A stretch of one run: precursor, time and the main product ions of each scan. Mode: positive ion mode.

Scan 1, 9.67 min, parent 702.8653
       m/z  rel. int.
=====================
  158.9663         24
  200.9564          9
  226.9514        100
  227.9531          5
  294.9439          6
  362.9253         11
  430.8820          3
  430.9088          4

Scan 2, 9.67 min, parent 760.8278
       m/z  rel. int.
=====================
  158.9683         24
  200.9555         29
  216.9267         63
  218.9189         23
  226.9502        100
  294.9406          9
  352.8969         13
  354.8874         12
  420.8462          7
  420.8774          8

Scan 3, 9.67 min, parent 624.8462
       m/z  rel. int.
=====================
  158.9679         16
  200.9470          8
  216.9268         18
  218.9167          8
  226.9520         43
  475.9932          7
  540.0062         15
  558.0179          7
  622.0311        100
  623.0350         24

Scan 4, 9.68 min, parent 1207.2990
       m/z  rel. int.
=====================
  158.9629         19
  216.9112          8
  226.9525        100
  270.9697          8
  284.9161          8
  294.9368         12
  430.9146         20
  598.8391         10
  634.8901         11
 1207.2969         47

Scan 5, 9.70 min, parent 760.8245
       m/z  rel. int.
=====================
  158.9648         16
  200.9537         27
  216.9256         32
  218.9202         20
  226.9537        100
  227.9539          8
  270.9717          9
  294.9424          8
  352.8921         14
  354.8940         10

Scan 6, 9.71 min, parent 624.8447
       m/z  rel. int.
=====================
  158.9654         21
  200.9496          8
  216.9228         36
  218.9214          7
  226.9528         42
  477.9896          9
  540.0022         16
  558.0251          7
  622.0284        100
  623.0297         22

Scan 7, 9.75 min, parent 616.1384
       m/z  rel. int.
=====================
  239.0964          7
  241.0968          5
  285.0101          7
  287.0049          6
  300.0634          5
  301.0589          8
  356.0750          5
  357.0644         10
  358.0577          8
  616.1377        100

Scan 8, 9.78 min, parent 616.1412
       m/z  rel. int.
=====================
  167.0568          6
  168.0572          6
  239.0950          8
  241.0946         10
  285.0110          5
  287.0102          6
  356.0721          7
  357.0691         13
  358.0691         10
  616.1427        100

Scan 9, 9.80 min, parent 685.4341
       m/z  rel. int.
=====================
  685.4334        100

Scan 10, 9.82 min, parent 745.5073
       m/z  rel. int.
=====================
  135.0043         22
  158.9636         13
  200.9549        100
  226.9506         18
  270.9775         17
  336.9269         26
  551.3420          9
  685.4358         54
  686.4423         26
  687.4548          9

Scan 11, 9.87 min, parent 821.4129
       m/z  rel. int.
=====================
  158.9636         10
  216.9234          8
  226.9501         14
  282.2811          6
  300.2793          4
  685.2490          7
  685.4310        100
  686.4363         36
  687.3570          4
  687.4432         16

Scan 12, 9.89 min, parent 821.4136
       m/z  rel. int.
=====================
  158.9666         20
  200.9500         21
  226.9493         34
  282.2779         17
  639.6136          9
  685.4370        100
  686.4398         60
  687.3997         11
  687.4572         22
  688.4523          8

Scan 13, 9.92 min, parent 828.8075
       m/z  rel. int.
=====================
  158.9602         14
  165.1142         11
  166.0980         17
  200.9562         12
  216.9247         59
  226.9505        100
  352.9005         20
  362.9220         11
  420.8860         26
  825.6667         15

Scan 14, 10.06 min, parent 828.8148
       m/z  rel. int.
=====================
  158.9646         14
  200.9569         15
  216.9248         25
  226.9514        100
  294.9404         10
  336.9283         13
  352.8954         20
  362.9172         19
  420.8650         17
  825.6342         12

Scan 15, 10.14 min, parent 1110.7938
       m/z  rel. int.
=====================
  158.9658         15
  200.9501          9
  226.9529        100
  294.9351         15
  362.9244         61
  430.8581         14
  430.9118         65
  498.8913         17
  566.8914         18
  634.8519         13

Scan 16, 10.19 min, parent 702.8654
       m/z  rel. int.
=====================
  158.9653         36
  226.9519        100
  227.9575         11
  294.9457          5
  362.9293          9
  430.8903          4
  632.5172          6
  632.5622          7
  634.5654         12
  635.5659         10

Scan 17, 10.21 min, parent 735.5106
       m/z  rel. int.
=====================
  158.9653          7
  200.9481          5
  226.9519         38
  270.9799          4
  362.9233          6
  667.3652          5
  667.5263        100
  668.4090          4
  668.5339         51
  669.5419         10

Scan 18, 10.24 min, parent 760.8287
       m/z  rel. int.
=====================
  158.9667         15
  200.9515         18
  216.9225         58
  226.9519        100
  352.8963         16
  353.9006          8
  362.9319         12
  420.9026         10
  691.1562          9
  693.5548         10

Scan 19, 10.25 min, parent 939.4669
       m/z  rel. int.
=====================
  158.9652         33
  200.9516          3
  216.9219          3
  226.9518        100
  270.9663          4
  294.9457          8
  362.9247         11
  430.9117          9
  667.5250          5
  668.5392          3

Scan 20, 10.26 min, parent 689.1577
       m/z  rel. int.
=====================
  239.0950          7
  357.0661          5
  359.0273          7
  360.0280          7
  361.0245         10
  362.0278          4
  431.0880          6
  685.4374          6
  686.4418          6
  689.1567        100

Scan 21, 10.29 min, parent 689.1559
       m/z  rel. int.
=====================
  167.0556          5
  239.0931          6
  299.0603          4
  359.0274          9
  360.0262          7
  361.0283         12
  431.0789          5
  685.4222          5
  686.4365          6
  689.1576        100

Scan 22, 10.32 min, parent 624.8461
       m/z  rel. int.
=====================
  158.9622          8
  216.9211         18
  218.9213          7
  226.9521         23
  475.9878         10
  477.9969          5
  540.0079         12
  558.0240          7
  622.0350        100
  623.0325         11

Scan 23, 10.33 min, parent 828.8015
       m/z  rel. int.
=====================
  135.0029          9
  158.9641         11
  216.9213         18
  218.9222         11
  226.9537        100
  294.9248         15
  352.8965         18
  362.9246         12
  420.8783         13
  430.9053         13

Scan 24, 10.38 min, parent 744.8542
       m/z  rel. int.
=====================
  135.0058         13
  158.9571          7
  200.9554        100
  201.9541          6
  226.9542         46
  268.9663          6
  270.9759         27
  336.9267         29
  404.9157         11
  678.6016          7

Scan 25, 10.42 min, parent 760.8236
       m/z  rel. int.
=====================
  158.9671         39
  200.9558         20
  216.9185         73
  218.9191         16
  226.9511        100
  270.9754         12
  294.9460         15
  336.9176          8
  352.8908         25
  354.8923          9

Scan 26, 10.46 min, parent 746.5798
       m/z  rel. int.
=====================
  135.0039          9
  200.9533         45
  226.9551         23
  270.9771         24
  336.9149         10
  404.9117          8
  678.6015        100
  679.4877          5
  679.5994         29
  680.6070          9

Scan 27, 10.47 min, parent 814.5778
       m/z  rel. int.
=====================
  135.0072         19
  200.9538         38
  226.9433         13
  270.9778         37
  336.9279         26
  404.9095          9
  406.9557          9
  678.5992        100
  679.6097         43
  680.5853         10

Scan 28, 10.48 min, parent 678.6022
       m/z  rel. int.
=====================
  134.9974         15
  200.9533        100
  201.9646          5
  226.9256         10
  226.9555         20
  268.9486          6
  270.9743         21
  336.9229          8
  676.5804          5
  678.6001         62

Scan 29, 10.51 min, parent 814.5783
       m/z  rel. int.
=====================
  135.0063         27
  158.9713         13
  200.9544         63
  226.9531         48
  270.9726         41
  294.9388         11
  336.9281         16
  678.6022        100
  679.6100         49
  680.5983         13

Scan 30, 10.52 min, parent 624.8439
       m/z  rel. int.
=====================
  158.9656         30
  200.9524         14
  216.9239         19
  226.9492         31
  311.2943         10
  393.9786         11
  477.9846         11
  539.9915         14
  622.0286        100
  623.0278         28

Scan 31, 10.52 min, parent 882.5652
       m/z  rel. int.
=====================
  158.9662         74
  200.9490         20
  216.9239         12
  226.9085         10
  226.9515        100
  270.9682         42
  336.9308         35
  404.9185         14
  472.9004         16
  678.5970         20

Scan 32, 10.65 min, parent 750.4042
       m/z  rel. int.
=====================
  226.9481          9
  270.9781          8
  616.5589          7
  709.1971          5
  709.3782        100
  710.3792         46
  711.2858          9
  711.3730         52
  712.3795         16
  750.3988          6

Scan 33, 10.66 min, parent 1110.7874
       m/z  rel. int.
=====================
  158.9656         10
  226.9519        100
  294.9406         17
  352.9028         10
  362.9200         40
  430.9065         49
  498.9021         31
  566.8792         20
  634.8773         22
  702.8501         16

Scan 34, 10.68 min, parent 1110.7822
       m/z  rel. int.
=====================
  200.9510         13
  226.9526        100
  270.9843         15
  294.9436         20
  362.9243         40
  430.9128         48
  498.9055         38
  566.8888         40
  634.8862         13
  770.8400         14

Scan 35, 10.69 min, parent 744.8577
       m/z  rel. int.
=====================
  135.0043         20
  158.9681         14
  200.9525        100
  216.9218         10
  226.9563         31
  268.9383         10
  270.9776         28
  336.9236         30
  404.9136         12
  678.5997         13

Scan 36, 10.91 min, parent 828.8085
       m/z  rel. int.
=====================
  158.9645         15
  200.9547         33
  226.9203         13
  226.9536        100
  352.9050         23
  362.9305         14
  430.9177         13
  688.6231         13
  692.6201         49
  693.6148         31

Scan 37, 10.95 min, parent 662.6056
       m/z  rel. int.
=====================
  158.9621          3
  200.9549          7
  226.9520          7
  252.9599          3
  255.9776          3
  282.2361          3
  282.2634          3
  659.5549          6
  660.5907         24
  662.6066        100

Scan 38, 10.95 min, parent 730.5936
       m/z  rel. int.
=====================
  200.9554          6
  226.9507         11
  660.5934         17
  661.5384          6
  661.5893          8
  662.6024        100
  663.4449          4
  663.6090         42
  664.6119          9
  686.4442          7

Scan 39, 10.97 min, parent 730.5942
       m/z  rel. int.
=====================
  158.9686          6
  226.9498         13
  660.5297          6
  660.5891         16
  661.5719          7
  662.3443          4
  662.6055        100
  663.6085         48
  664.6075         10
  686.4324          5

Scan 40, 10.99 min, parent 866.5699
       m/z  rel. int.
=====================
  158.9645         97
  226.8986          8
  226.9525        100
  228.9392          7
  362.9228         11
  430.9219          7
  528.8586          5
  662.5317          5
  662.6052         27
  663.5939          9

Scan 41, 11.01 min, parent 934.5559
       m/z  rel. int.
=====================
  158.9665         27
  226.9527        100
  227.9492          7
  294.9379         15
  362.9245          5
  430.9116          8
  660.5934          6
  662.5957         14
  663.5902          7
  868.7048          6

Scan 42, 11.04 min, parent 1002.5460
       m/z  rel. int.
=====================
  135.0036          5
  158.9675         32
  226.9518        100
  270.9678          6
  294.9279          6
  362.9256         13
  430.9075          6
  662.6049          9
  704.9211          4
  868.6863          4

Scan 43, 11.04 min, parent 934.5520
       m/z  rel. int.
=====================
  158.9353          4
  158.9665         25
  226.9517        100
  227.9522          6
  294.9393         13
  406.9442          5
  430.9160          6
  662.5827          5
  663.6103          6
  664.6019          6

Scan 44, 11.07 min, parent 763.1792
       m/z  rel. int.
=====================
  158.9590         13
  167.0554         14
  216.9246         27
  226.9515         61
  239.0917         12
  299.0673         12
  301.0633         14
  692.6055         12
  694.6279          9
  763.1784        100

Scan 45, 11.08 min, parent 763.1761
       m/z  rel. int.
=====================
  158.9636         11
  200.9527         14
  216.9230         10
  226.9508         34
  239.1013          9
  299.0615         14
  300.0675          8
  301.0542          9
  692.6223         13
  763.1750        100

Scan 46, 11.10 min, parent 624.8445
       m/z  rel. int.
=====================
  158.9611          9
  200.9530          9
  216.9249         19
  226.9528         17
  415.9769          7
  540.0049         18
  558.0101         12
  621.9200          9
  622.0276        100
  623.0222         23

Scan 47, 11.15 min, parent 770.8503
       m/z  rel. int.
=====================
  158.9644         14
  226.9522        100
  294.9394          7
  362.9243         16
  430.9168          8

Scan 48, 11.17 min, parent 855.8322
       m/z  rel. int.
=====================
  158.9650         12
  216.9283         11
  226.9498        100
  243.9452         26
  294.9420         17
  313.0404         12
  362.9243         21
  430.9156         12
  447.8901         17
  498.9080         13

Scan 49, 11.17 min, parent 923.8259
       m/z  rel. int.
=====================
  158.9645         20
  200.9507         10
  226.9513        100
  243.9403         18
  294.9395         14
  362.9251         27
  379.9135         15
  430.9051         17
  447.8764         12
  515.8894         10

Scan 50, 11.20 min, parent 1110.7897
       m/z  rel. int.
=====================
  158.9586         17
  226.9497         96
  294.9365         23
  362.9251         61
  430.9130        100
  498.8569         17
  498.9009         30
  566.8920         35
  634.8789         16
  770.8627         13

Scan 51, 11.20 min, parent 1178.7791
       m/z  rel. int.
=====================
  158.9676         22
  226.9525        100
  294.9489         13
  362.9230         48
  430.9115         86
  498.8445         13
  498.9031         64
  566.8890         57
  634.8541         34
  702.8638         32

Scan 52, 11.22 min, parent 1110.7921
       m/z  rel. int.
=====================
  226.9511        100
  294.9343         13
  362.9244         86
  430.9161         99
  431.9179         15
  498.8984         39
  566.8886         39
  634.8524         15
  702.8768         12
  838.8428          9

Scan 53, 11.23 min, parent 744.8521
       m/z  rel. int.
=====================
  135.0020         23
  200.9536        100
  226.9523         56
  270.9768         62
  336.9276         31
  362.9107          9
  362.9369         12
  404.8885          8
  406.9526          8
  472.8945         12

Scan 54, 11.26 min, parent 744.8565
       m/z  rel. int.
=====================
  135.0026         23
  158.9685         18
  200.9515        100
  226.9237          9
  226.9518         27
  269.9888          8
  270.9781         55
  294.9398         10
  336.9254         25
  404.8951          9

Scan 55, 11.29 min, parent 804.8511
       m/z  rel. int.
=====================
  135.0061          7
  158.9609         18
  226.9523        100
  258.9612          6
  294.9429          7
  336.9252          6
  362.9327         24
  430.9090         18
  498.9055          7
  702.8453          6

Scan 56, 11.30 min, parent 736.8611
       m/z  rel. int.
=====================
  158.9650          9
  200.9532         16
  226.9062          8
  226.9523        100
  270.9753          8
  294.9379         12
  336.9179          6
  362.9283         23
  430.8923          5
  430.9229          9

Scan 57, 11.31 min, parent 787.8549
       m/z  rel. int.
=====================
  158.9682         19
  176.0766         10
  200.9532         12
  226.9525        100
  243.9467         11
  244.9763         11
  312.0399         11
  312.9628          9
  362.9348         12
  447.9087         12

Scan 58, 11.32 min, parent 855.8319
       m/z  rel. int.
=====================
  158.9627         28
  226.9110          7
  226.9529        100
  243.9364          7
  244.9556          8
  294.9477          7
  312.0298          7
  362.9236         25
  430.9113         14
  447.8051          6

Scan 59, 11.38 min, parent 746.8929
       m/z  rel. int.
=====================
  135.0057         54
  158.9613         14
  200.9544        100
  226.9544         50
  269.9928         10
  270.9789         68
  336.9272         17
  404.9198         16
  676.6251         14
  709.3738         10

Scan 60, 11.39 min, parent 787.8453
       m/z  rel. int.
=====================
  134.9906          9
  158.9660         22
  200.9478         14
  226.9516        100
  243.9408         15
  244.9748         12
  294.9311          8
  362.8924          9
  362.9266         11
  430.9274          9

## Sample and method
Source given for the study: animalia
Instrument: maXis
Preparation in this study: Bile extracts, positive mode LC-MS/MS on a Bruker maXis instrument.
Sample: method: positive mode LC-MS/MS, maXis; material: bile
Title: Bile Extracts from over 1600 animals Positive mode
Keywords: Bile Acids, Animals, Bile Salts
MassIVE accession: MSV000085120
